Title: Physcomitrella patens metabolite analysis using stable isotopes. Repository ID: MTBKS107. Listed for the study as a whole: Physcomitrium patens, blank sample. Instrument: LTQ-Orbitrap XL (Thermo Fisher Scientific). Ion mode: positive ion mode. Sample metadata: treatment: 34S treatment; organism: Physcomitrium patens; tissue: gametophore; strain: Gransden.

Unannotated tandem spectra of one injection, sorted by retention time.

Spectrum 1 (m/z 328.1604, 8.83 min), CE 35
121.068 (13%), 251.070 (33%),
253.043 (18%), 269.144 (10%),
282.014 (15%), 283.001 (24%),
284.032 (8%), 285.687 (37%),
286.986 (100%), 287.827 (44%),
301.085 (7%), 309.070 (32%),
309.973 (27%), 311.016 (25%)

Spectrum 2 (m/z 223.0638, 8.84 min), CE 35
205.044 (6%), 207.055 (100%),
207.907 (7%), 209.122 (10%)

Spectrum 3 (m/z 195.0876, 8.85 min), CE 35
99.971 (4%), 111.094 (2%),
113.955 (9%), 138.080 (36%),
139.084 (100%), 152.153 (5%),
155.002 (65%), 165.993 (2%),
168.208 (4%), 172.979 (4%),
178.078 (21%), 179.919 (3%)

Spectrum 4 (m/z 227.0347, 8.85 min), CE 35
153.027 (2%), 155.034 (11%),
169.188 (9%), 171.145 (2%),
179.231 (2%), 181.018 (5%),
186.112 (13%), 191.231 (6%),
199.113 (5%), 206.013 (4%),
206.851 (3%), 209.010 (100%),
210.136 (2%), 211.069 (8%)

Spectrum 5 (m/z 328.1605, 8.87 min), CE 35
250.979 (29%), 252.933 (23%),
267.009 (9%), 269.113 (13%),
282.073 (14%), 283.022 (17%),
285.040 (10%), 285.831 (39%),
286.937 (100%), 287.966 (50%),
298.988 (9%), 309.039 (52%),
310.010 (50%), 311.015 (42%)

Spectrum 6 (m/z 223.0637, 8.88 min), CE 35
205.073 (4%), 207.078 (100%),
207.978 (5%), 209.101 (10%)

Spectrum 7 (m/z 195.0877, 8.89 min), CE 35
90.119 (2%), 100.126 (4%),
113.991 (10%), 134.174 (3%),
138.126 (39%), 139.123 (100%),
152.022 (8%), 154.994 (77%),
167.974 (4%), 172.906 (3%),
178.003 (23%), 179.147 (5%)

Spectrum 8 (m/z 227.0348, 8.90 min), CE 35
135.134 (3%), 154.962 (18%),
169.139 (14%), 181.131 (7%),
183.081 (3%), 184.974 (4%),
186.039 (16%), 191.120 (5%),
194.825 (8%), 199.062 (6%),
206.022 (6%), 209.050 (100%),
210.026 (4%), 211.032 (12%)

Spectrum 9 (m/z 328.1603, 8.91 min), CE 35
175.092 (13%), 250.972 (49%),
253.037 (17%), 268.884 (14%),
281.972 (17%), 283.015 (33%),
285.062 (18%), 285.950 (48%),
287.015 (100%), 287.979 (59%),
308.928 (54%), 310.058 (50%),
311.012 (43%), 318.389 (15%)

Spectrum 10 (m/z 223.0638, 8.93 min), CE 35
205.066 (5%), 207.021 (100%),
207.970 (5%), 209.164 (9%)

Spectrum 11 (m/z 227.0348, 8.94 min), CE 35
154.899 (26%), 166.989 (3%),
169.207 (10%), 181.174 (5%),
183.105 (3%), 185.071 (7%),
186.014 (9%), 189.128 (2%),
191.228 (11%), 199.099 (4%),
209.008 (100%), 209.958 (7%),
211.121 (14%)

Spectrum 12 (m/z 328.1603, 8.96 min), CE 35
250.867 (35%), 252.933 (26%),
267.095 (12%), 269.118 (11%),
282.120 (25%), 283.029 (26%),
285.921 (45%), 286.953 (100%),
287.903 (61%), 301.001 (12%),
306.778 (15%), 308.988 (37%),
310.015 (37%), 311.054 (37%)

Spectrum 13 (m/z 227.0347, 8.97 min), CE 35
140.923 (2%), 149.173 (2%),
155.084 (21%), 167.048 (2%),
169.090 (6%), 170.211 (2%),
181.011 (8%), 183.067 (2%),
186.031 (12%), 199.063 (3%),
209.118 (100%), 210.104 (4%),
211.032 (11%)

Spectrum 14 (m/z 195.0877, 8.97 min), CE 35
111.049 (2%), 114.065 (7%),
139.112 (100%), 152.067 (5%),
154.928 (64%), 168.165 (2%),
173.108 (2%), 178.078 (20%),
179.207 (4%)

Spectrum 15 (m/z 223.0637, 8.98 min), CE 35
205.075 (6%), 207.045 (100%),
207.953 (5%), 209.038 (8%)

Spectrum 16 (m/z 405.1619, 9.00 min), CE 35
130.013 (10%), 147.107 (29%),
276.102 (100%), 363.835 (2%),
387.160 (7%)

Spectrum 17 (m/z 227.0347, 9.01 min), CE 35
154.976 (19%), 169.061 (12%),
171.064 (3%), 180.988 (7%),
186.006 (14%), 191.206 (6%),
194.811 (3%), 199.027 (4%),
203.940 (2%), 206.146 (6%),
208.986 (100%), 210.018 (4%),
211.097 (18%), 218.112 (3%)

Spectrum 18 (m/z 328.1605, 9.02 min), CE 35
124.124 (10%), 264.957 (11%),
268.316 (17%), 269.008 (11%),
282.029 (32%), 283.094 (27%),
284.841 (11%), 285.754 (18%),
287.054 (100%), 299.022 (10%),
300.236 (8%), 300.987 (12%),
309.829 (85%), 311.020 (18%)

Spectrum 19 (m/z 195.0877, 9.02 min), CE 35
100.085 (4%), 113.966 (12%),
138.035 (38%), 139.093 (100%),
152.067 (5%), 154.926 (86%),
168.216 (5%), 172.823 (5%),
178.071 (26%), 179.017 (3%),
180.194 (3%)

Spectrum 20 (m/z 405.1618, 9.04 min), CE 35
130.090 (11%), 147.150 (31%),
276.132 (100%), 277.180 (12%),
385.707 (2%), 387.006 (9%),
388.005 (4%)

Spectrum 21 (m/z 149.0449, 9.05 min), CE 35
107.144 (2%), 131.151 (2%),
133.029 (100%)

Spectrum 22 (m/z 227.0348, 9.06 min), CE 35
154.966 (22%), 167.181 (2%),
181.104 (3%), 184.960 (4%),
185.912 (15%), 191.198 (5%),
195.127 (3%), 207.028 (3%),
209.022 (100%), 210.244 (6%),
211.058 (8%), 213.098 (3%),
217.915 (3%)

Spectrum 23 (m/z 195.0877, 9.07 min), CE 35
113.996 (11%), 138.064 (36%),
139.070 (100%), 152.150 (8%),
155.024 (84%), 167.988 (4%),
173.013 (4%), 178.030 (16%),
178.989 (3%)

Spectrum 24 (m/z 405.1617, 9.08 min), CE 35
130.118 (10%), 147.146 (29%),
259.259 (2%), 276.166 (100%),
277.153 (14%), 363.889 (2%),
385.958 (2%), 387.002 (4%),
387.998 (3%)

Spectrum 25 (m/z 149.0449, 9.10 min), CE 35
107.147 (3%), 121.128 (5%),
130.991 (2%), 133.000 (100%)

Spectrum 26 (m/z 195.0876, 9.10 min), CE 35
113.980 (9%), 138.093 (40%),
139.063 (100%), 152.151 (5%),
154.942 (68%), 159.848 (2%),
168.072 (2%), 172.991 (3%),
178.008 (15%), 179.139 (3%)

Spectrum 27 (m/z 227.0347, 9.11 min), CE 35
135.176 (3%), 154.951 (22%),
169.104 (6%), 180.935 (4%),
186.066 (20%), 191.225 (4%),
195.092 (4%), 205.834 (2%),
209.010 (100%), 210.094 (5%),
211.133 (6%), 212.103 (3%)

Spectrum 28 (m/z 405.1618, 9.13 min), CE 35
130.101 (11%), 147.120 (29%),
276.139 (100%), 277.163 (11%),
362.963 (2%), 363.898 (2%),
364.868 (2%), 385.973 (3%),
387.008 (6%), 388.038 (5%)

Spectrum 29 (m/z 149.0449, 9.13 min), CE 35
121.037 (4%), 130.997 (3%),
132.992 (100%)

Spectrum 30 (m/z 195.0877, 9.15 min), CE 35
111.144 (3%), 113.953 (7%),
134.146 (2%), 138.090 (37%),
139.160 (100%), 152.079 (3%),
154.993 (74%), 168.021 (3%),
172.981 (3%), 178.095 (16%),
179.134 (4%)

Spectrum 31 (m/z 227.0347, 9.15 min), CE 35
153.140 (3%), 154.947 (18%),
169.117 (11%), 180.991 (6%),
185.794 (15%), 191.102 (6%),
195.129 (3%), 199.026 (3%),
206.041 (2%), 209.027 (100%),
209.966 (3%), 210.998 (10%)

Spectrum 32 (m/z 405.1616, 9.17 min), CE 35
130.163 (10%), 147.075 (27%),
259.153 (3%), 276.160 (100%),
277.180 (11%), 363.984 (2%),
385.843 (3%), 387.142 (10%),
388.324 (3%)

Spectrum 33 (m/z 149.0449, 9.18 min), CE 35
121.088 (5%), 131.096 (3%),
133.043 (100%)

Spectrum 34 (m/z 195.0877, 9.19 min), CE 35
113.992 (8%), 138.123 (33%),
139.182 (100%), 151.150 (3%),
152.083 (5%), 154.963 (77%),
168.129 (3%), 172.945 (5%),
178.029 (18%), 179.084 (3%)

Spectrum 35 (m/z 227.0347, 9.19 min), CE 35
154.991 (20%), 169.094 (8%),
170.985 (3%), 181.146 (6%),
191.054 (10%), 207.214 (3%),
209.029 (100%), 209.918 (6%),
211.163 (12%)

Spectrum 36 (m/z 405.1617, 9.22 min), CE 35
130.121 (9%), 147.162 (25%),
259.159 (2%), 276.150 (100%),
363.901 (3%), 386.732 (3%),
387.458 (2%)

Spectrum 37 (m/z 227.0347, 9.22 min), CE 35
155.075 (21%), 181.113 (4%),
182.985 (2%), 185.119 (4%),
186.006 (14%), 194.987 (2%),
199.226 (4%), 206.179 (4%),
208.987 (100%), 209.946 (3%),
211.139 (9%), 211.978 (2%),
217.967 (3%)

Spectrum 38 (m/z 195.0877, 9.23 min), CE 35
113.971 (6%), 134.130 (2%),
138.040 (36%), 139.152 (100%),
152.149 (3%), 154.918 (72%),
168.205 (2%), 178.075 (15%),
179.103 (3%), 180.961 (2%)

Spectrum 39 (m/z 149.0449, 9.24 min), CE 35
107.055 (3%), 121.086 (6%),
131.035 (4%), 133.062 (100%)

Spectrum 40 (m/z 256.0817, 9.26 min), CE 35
124.061 (100%), 238.093 (5%)

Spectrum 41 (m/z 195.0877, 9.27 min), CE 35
111.073 (2%), 114.054 (6%),
138.054 (37%), 139.164 (100%),
152.187 (4%), 155.020 (79%),
168.036 (3%), 173.028 (4%),
178.053 (17%), 179.070 (4%)

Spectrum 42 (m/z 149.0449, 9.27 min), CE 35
93.096 (3%), 121.072 (7%),
131.127 (4%), 133.054 (100%)

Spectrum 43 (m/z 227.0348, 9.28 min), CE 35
109.148 (3%), 155.020 (27%),
169.159 (7%), 171.067 (4%),
180.990 (4%), 185.963 (18%),
191.147 (5%), 195.099 (4%),
209.008 (100%), 210.053 (7%),
211.103 (9%), 214.921 (3%)

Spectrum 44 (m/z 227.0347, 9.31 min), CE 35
154.916 (27%), 165.217 (2%),
169.137 (10%), 172.995 (3%),
181.031 (6%), 186.094 (15%),
191.120 (6%), 195.048 (6%),
197.156 (4%), 199.190 (4%),
205.996 (2%), 209.035 (100%),
209.961 (4%), 211.052 (10%)

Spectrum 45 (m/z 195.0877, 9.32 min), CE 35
100.088 (2%), 113.993 (9%),
139.084 (100%), 152.042 (4%),
154.955 (79%), 173.082 (3%),
178.048 (20%), 178.950 (3%),
180.208 (2%)

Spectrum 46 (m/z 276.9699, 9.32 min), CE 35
130.099 (3%), 148.179 (7%),
171.170 (3%), 187.081 (2%),
190.042 (2%), 204.929 (100%),
221.105 (4%), 236.041 (7%),
258.975 (12%)

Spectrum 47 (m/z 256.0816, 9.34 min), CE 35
124.053 (100%), 125.158 (5%),
215.164 (2%), 237.152 (8%),
238.050 (5%)

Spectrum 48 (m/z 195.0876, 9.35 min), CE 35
111.043 (2%), 114.038 (9%),
133.892 (3%), 138.102 (35%),
139.138 (100%), 152.048 (4%),
154.921 (91%), 168.190 (3%),
178.075 (19%), 179.017 (3%)

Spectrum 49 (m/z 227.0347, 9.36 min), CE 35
135.180 (3%), 149.145 (2%),
155.036 (21%), 169.061 (10%),
170.154 (3%), 181.084 (6%),
185.075 (6%), 186.025 (15%),
191.232 (7%), 209.007 (100%),
210.032 (4%), 211.085 (10%),
218.030 (2%)

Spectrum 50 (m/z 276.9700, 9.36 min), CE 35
130.167 (2%), 147.156 (2%),
148.192 (9%), 187.098 (3%),
190.066 (2%), 202.885 (3%),
205.005 (100%), 221.107 (4%),
235.183 (3%), 235.968 (13%),
253.824 (2%), 259.103 (6%)

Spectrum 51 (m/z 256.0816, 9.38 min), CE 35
124.059 (100%), 125.074 (6%),
237.130 (9%), 238.102 (5%),
239.081 (2%)

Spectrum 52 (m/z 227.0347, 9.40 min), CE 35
113.974 (3%), 154.898 (19%),
169.117 (10%), 180.826 (4%),
183.030 (3%), 185.083 (3%),
185.988 (18%), 195.119 (3%),
199.035 (4%), 206.259 (6%),
207.037 (3%), 209.010 (100%),
210.012 (6%), 210.935 (11%)

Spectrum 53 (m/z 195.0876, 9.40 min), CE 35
114.017 (10%), 138.079 (38%),
139.185 (100%), 152.166 (3%),
154.983 (75%), 168.208 (3%),
172.997 (5%), 178.110 (24%),
180.991 (3%)

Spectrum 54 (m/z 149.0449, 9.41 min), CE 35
121.156 (9%), 131.025 (4%),
133.061 (100%)

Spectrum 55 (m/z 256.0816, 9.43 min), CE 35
124.062 (100%), 125.135 (4%),
237.150 (10%), 238.096 (4%),
239.094 (2%)

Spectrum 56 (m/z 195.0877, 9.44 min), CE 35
100.126 (4%), 110.036 (3%),
111.095 (4%), 113.973 (10%),
138.055 (39%), 139.168 (100%),
150.184 (2%), 154.931 (88%),
168.142 (3%), 172.845 (4%),
178.138 (23%), 179.038 (3%)

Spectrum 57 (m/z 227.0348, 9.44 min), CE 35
108.978 (2%), 154.942 (30%),
169.099 (6%), 170.117 (2%),
171.200 (5%), 173.081 (2%),
185.971 (19%), 191.144 (8%),
194.927 (7%), 199.005 (4%),
205.879 (4%), 209.097 (100%),
210.112 (5%), 211.053 (10%)

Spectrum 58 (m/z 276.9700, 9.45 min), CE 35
148.150 (5%), 190.059 (2%),
204.929 (100%), 221.169 (2%),
231.128 (2%), 236.081 (11%),
249.048 (2%), 253.785 (2%),
258.998 (8%)

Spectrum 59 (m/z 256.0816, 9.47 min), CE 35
124.061 (100%), 125.119 (5%),
237.079 (9%), 238.030 (6%)

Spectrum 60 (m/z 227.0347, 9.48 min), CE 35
95.054 (3%), 154.990 (20%),
170.143 (2%), 171.186 (4%),
181.224 (4%), 185.207 (3%),
185.958 (20%), 191.113 (6%),
199.236 (5%), 205.845 (3%),
206.886 (5%), 209.085 (100%),
210.041 (6%), 210.985 (8%)

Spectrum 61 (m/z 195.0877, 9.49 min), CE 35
114.067 (6%), 138.103 (38%),
139.165 (100%), 151.003 (3%),
152.129 (5%), 154.999 (86%),
168.118 (4%), 173.081 (4%),
178.006 (21%), 186.989 (3%)

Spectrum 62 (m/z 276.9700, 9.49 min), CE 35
189.952 (2%), 204.984 (100%),
221.089 (3%), 235.173 (4%),
235.985 (12%), 253.791 (3%),
258.974 (6%)

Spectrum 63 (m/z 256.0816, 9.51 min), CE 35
124.047 (100%), 125.095 (5%),
215.056 (2%), 219.185 (2%),
237.085 (15%), 238.094 (7%),
239.174 (2%)

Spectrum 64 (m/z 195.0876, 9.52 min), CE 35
114.058 (7%), 134.094 (3%),
138.133 (32%), 139.091 (100%),
152.121 (4%), 154.927 (79%),
164.215 (2%), 173.043 (4%),
178.068 (19%), 179.134 (3%)

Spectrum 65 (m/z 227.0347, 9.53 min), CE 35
114.067 (2%), 153.127 (2%),
154.959 (19%), 169.164 (8%),
181.147 (6%), 182.937 (2%),
185.067 (2%), 186.102 (17%),
195.201 (4%), 199.187 (2%),
208.983 (100%), 209.928 (5%),
211.080 (6%), 215.169 (4%)

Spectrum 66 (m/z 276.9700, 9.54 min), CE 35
148.147 (5%), 205.040 (100%),
221.104 (3%), 231.060 (3%),
236.001 (10%), 258.885 (11%)

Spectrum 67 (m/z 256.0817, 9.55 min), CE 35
124.016 (100%), 125.139 (6%),
211.188 (3%), 214.947 (2%),
219.266 (2%), 237.162 (19%),
238.076 (7%), 239.142 (5%)

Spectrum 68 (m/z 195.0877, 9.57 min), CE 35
111.133 (2%), 114.051 (6%),
138.103 (34%), 139.155 (100%),
152.076 (3%), 154.969 (62%),
172.997 (3%), 177.980 (17%),
179.171 (2%), 187.091 (2%)

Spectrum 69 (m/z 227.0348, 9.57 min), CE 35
114.039 (3%), 153.051 (3%),
154.996 (29%), 167.199 (3%),
169.150 (7%), 181.071 (7%),
185.219 (4%), 186.003 (20%),
191.184 (4%), 198.981 (4%),
209.123 (100%), 210.230 (4%),
211.086 (6%), 212.004 (3%)

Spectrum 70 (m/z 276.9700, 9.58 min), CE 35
147.988 (6%), 189.994 (2%),
204.929 (100%), 221.209 (5%),
236.042 (9%), 248.954 (2%),
253.785 (3%), 259.085 (10%)

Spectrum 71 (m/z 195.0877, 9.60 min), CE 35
114.079 (9%), 138.083 (37%),
139.100 (100%), 152.200 (4%),
154.960 (80%), 159.905 (2%),
168.077 (4%), 173.011 (3%),
178.061 (20%), 179.000 (2%)

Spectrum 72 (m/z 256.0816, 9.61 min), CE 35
124.036 (100%), 214.958 (5%),
238.227 (5%)

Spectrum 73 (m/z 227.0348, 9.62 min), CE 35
154.989 (19%), 169.129 (7%),
181.177 (5%), 182.953 (2%),
186.102 (11%), 198.987 (2%),
206.227 (3%), 209.013 (100%),
210.137 (4%), 211.056 (6%)

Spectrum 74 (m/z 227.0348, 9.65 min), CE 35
135.054 (4%), 154.993 (24%),
169.184 (8%), 170.156 (3%),
181.084 (4%), 183.117 (3%),
186.031 (12%), 191.176 (7%),
199.011 (5%), 209.090 (100%),
211.110 (7%), 214.807 (2%)

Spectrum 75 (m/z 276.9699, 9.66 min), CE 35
148.074 (5%), 190.135 (2%),
204.993 (100%), 221.195 (3%),
234.928 (2%), 235.778 (15%),
253.887 (2%), 259.166 (8%)

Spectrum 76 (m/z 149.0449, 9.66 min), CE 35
107.069 (2%), 131.044 (3%),
133.112 (100%)

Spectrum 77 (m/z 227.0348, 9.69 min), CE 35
154.909 (18%), 169.158 (7%),
170.126 (4%), 171.223 (2%),
181.076 (4%), 186.100 (12%),
191.211 (5%), 195.119 (5%),
207.190 (2%), 208.980 (100%),
209.971 (7%), 211.069 (9%),
212.110 (2%), 217.835 (4%)

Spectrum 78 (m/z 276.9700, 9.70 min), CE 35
148.111 (4%), 204.965 (100%),
221.127 (4%), 236.079 (8%),
259.009 (6%)

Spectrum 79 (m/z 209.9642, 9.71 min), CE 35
110.043 (2%), 130.123 (2%),
163.999 (3%), 169.085 (14%),
182.116 (3%), 186.912 (3%),
191.930 (100%), 193.002 (27%),
194.121 (73%)

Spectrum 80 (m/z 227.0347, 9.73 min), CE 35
155.063 (19%), 167.196 (3%),
169.130 (9%), 170.208 (3%),
173.083 (3%), 182.191 (2%),
185.921 (17%), 191.172 (3%),
195.176 (3%), 206.203 (2%),
209.096 (100%), 210.080 (4%),
211.000 (9%), 215.095 (5%)

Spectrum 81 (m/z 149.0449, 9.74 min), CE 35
131.141 (4%), 133.065 (100%)

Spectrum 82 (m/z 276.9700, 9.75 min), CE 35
148.180 (4%), 171.143 (2%),
204.907 (100%), 221.149 (3%),
236.165 (9%), 259.000 (6%)

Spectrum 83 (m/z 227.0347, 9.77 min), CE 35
135.143 (2%), 155.032 (22%),
169.168 (7%), 170.215 (2%),
183.148 (2%), 186.041 (18%),
191.227 (5%), 195.219 (4%),
209.040 (100%), 210.016 (4%),
211.125 (12%), 211.991 (3%)

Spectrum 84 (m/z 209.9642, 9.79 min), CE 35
130.097 (3%), 168.956 (9%),
191.891 (100%), 192.974 (25%),
194.060 (52%), 194.836 (2%)

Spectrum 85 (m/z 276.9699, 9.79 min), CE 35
190.105 (3%), 204.999 (100%),
221.094 (4%), 236.013 (9%),
259.116 (8%)

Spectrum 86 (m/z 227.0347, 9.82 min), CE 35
134.111 (2%), 135.115 (3%),
155.009 (22%), 163.077 (2%),
169.097 (8%), 185.992 (11%),
195.015 (2%), 199.154 (3%),
205.992 (4%), 209.017 (100%),
210.058 (4%), 211.095 (12%),
212.004 (2%), 223.756 (2%)

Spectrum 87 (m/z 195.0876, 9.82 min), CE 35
114.079 (8%), 138.087 (31%),
139.111 (100%), 150.108 (2%),
152.010 (4%), 154.963 (67%),
172.928 (2%), 178.078 (18%),
179.180 (3%)

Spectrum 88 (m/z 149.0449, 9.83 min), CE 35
93.106 (2%), 121.085 (9%),
131.122 (4%), 133.093 (100%)

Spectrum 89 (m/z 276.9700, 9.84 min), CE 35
204.962 (100%), 221.176 (4%),
258.972 (7%), 260.076 (3%)

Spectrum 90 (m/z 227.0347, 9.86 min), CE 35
155.036 (20%), 169.128 (8%),
169.964 (2%), 171.119 (2%),
181.055 (7%), 186.080 (12%),
191.235 (5%), 195.171 (3%),
199.075 (2%), 206.103 (3%),
209.042 (100%), 210.040 (5%),
211.201 (9%), 215.257 (2%)

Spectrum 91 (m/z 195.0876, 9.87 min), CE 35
111.141 (2%), 113.972 (5%),
137.023 (2%), 139.098 (100%),
152.158 (3%), 154.013 (3%),
155.047 (60%), 168.129 (3%),
173.104 (3%), 175.185 (3%),
178.176 (18%)
